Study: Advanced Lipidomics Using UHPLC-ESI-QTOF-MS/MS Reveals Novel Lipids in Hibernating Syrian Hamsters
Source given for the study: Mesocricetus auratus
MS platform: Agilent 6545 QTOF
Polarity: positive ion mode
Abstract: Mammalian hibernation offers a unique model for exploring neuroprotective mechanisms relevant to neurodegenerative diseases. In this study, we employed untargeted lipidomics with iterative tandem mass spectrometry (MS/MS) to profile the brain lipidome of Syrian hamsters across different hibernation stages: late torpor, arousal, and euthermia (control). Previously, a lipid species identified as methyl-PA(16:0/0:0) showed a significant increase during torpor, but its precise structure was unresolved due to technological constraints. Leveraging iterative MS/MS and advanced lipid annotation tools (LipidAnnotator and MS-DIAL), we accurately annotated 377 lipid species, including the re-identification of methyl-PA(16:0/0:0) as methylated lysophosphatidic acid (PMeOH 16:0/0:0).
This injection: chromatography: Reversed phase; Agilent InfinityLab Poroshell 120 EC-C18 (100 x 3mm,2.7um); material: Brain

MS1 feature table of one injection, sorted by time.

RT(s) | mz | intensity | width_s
114 | 471.359 | 4.6e2 | 3
114 | 452.277 | 1.0e3 | 5
114 | 636.387 | 9.8e2 | 4
114 | 403.233 | 8.4e2 | 7
114 | 507.379 | 8.1e2 | 3
114 | 413.337 | 6.9e2 | 9
114 | 386.304 | 4.6e2 | 5
114 | 682.356 | 9.9e2 | 5
114 | 581.345 | 4.5e2 | 2
115 | 394.295 | 8.0e2 | 5
115 | 384.296 | 6.2e2 | 29
115 | 452.348 | 1.2e3 | 5
115 | 373.296 | 6.9e2 | 5
115 | 400.346 | 5.1e2 | 8
115 | 706.428 | 5.0e2 | 8
115 | 772.425 | 4.8e2 | 6
116 | 624.386 | 1.8e3 | 4
116 | 441.284 | 1.1e3 | 3
116 | 386.336 | 6.2e2 | 2
116 | 397.295 | 5.8e2 | 8
116 | 786.441 | 4.9e2 | 6
116 | 364.251 | 1.6e3 | 4
116 | 503.383 | 8.9e2 | 4
116 | 700.367 | 7.2e2 | 7
116 | 413.305 | 4.9e2 | 9
116 | 360.274 | 4.5e2 | 14
117 | 524.334 | 5.4e2 | 4
118 | 455.348 | 4.6e2 | 12
118 | 722.459 | 4.5e2 | 6
118 | 598.273 | 5.2e2 | 4
119 | 381.298 | 5.4e2 | 5
119 | 722.387 | 4.8e2 | 5
119 | 622.371 | 1.9e3 | 5
119 | 576.290 | 1.0e3 | 4
119 | 590.306 | 7.5e2 | 4
119 | 398.373 | 5.0e2 | 6
119 | 162.112 | 5.0e2 | 18
120 | 620.254 | 5.1e2 | 2
120 | 650.401 | 6.9e2 | 5
120 | 103.131 | 5.2e2 | 5
120 | 344.280 | 5.0e2 | 4
120 | 250.143 | 4.9e2 | 15
120 | 612.353 | 4.8e2 | 3
121 | 696.453 | 6.6e2 | 4
121 | 373.297 | 7.7e2 | 4
121 | 660.383 | 5.3e2 | 5
121 | 415.352 | 1.2e3 | 5
121 | 390.321 | 9.6e2 | 4
122 | 395.277 | 1.4e3 | 3
122 | 379.283 | 4.5e2 | 4
123 | 357.300 | 8.5e2 | 5
123 | 468.388 | 7.8e2 | 13
123 | 272.294 | 4.9e2 | 5
124 | 724.486 | 5.4e2 | 3
124 | 279.093 | 5.3e2 | 9
124 | 503.372 | 5.2e2 | 4
124 | 221.117 | 4.6e2 | 7
124 | 526.292 | 9.2e2 | 4
124 | 445.318 | 6.5e2 | 4
124 | 688.415 | 5.1e2 | 5
124 | 498.283 | 6.1e2 | 5
125 | 662.402 | 4.5e2 | 6
125 | 524.298 | 7.2e2 | 4
125 | 354.300 | 6.8e2 | 5
125 | 397.308 | 9.3e2 | 4
126 | 285.228 | 1.7e3 | 156
126 | 276.144 | 6.3e2 | 17
126 | 398.232 | 5.1e2 | 5
126 | 517.397 | 4.6e2 | 4
126 | 396.309 | 4.9e2 | 6
126 | 412.316 | 4.5e2 | 5
126 | 715.366 | 1.7e3 | 4
126 | 455.337 | 1.0e3 | 4
126 | 737.347 | 9.9e2 | 3
127 | 674.400 | 1.2e3 | 4
127 | 502.292 | 1.2e3 | 3
127 | 710.470 | 9.8e2 | 4
127 | 363.276 | 6.6e2 | 4
127 | 151.096 | 4.5e2 | 5
128 | 390.267 | 1.0e3 | 4
128 | 473.324 | 8.7e2 | 4
128 | 467.360 | 6.2e2 | 5
128 | 412.353 | 1.0e3 | 5
128 | 430.290 | 4.5e2 | 4
128 | 580.324 | 1.7e3 | 4
128 | 594.340 | 1.6e3 | 5
128 | 421.329 | 7.1e2 | 3
128 | 710.431 | 5.0e2 | 5
128 | 527.433 | 4.5e2 | 5
129 | 375.275 | 9.9e2 | 4
129 | 384.298 | 5.4e2 | 4
129 | 315.195 | 5.0e2 | 2
129 | 429.286 | 1.3e3 | 6
129 | 596.355 | 1.1e3 | 4
129 | 468.366 | 7.4e2 | 2
129 | 679.433 | 6.3e2 | 3
129 | 708.416 | 4.8e2 | 7
129 | 434.333 | 1.1e3 | 5
129 | 332.964 | 6.0e2 | 3
129 | 388.393 | 4.8e2 | 9
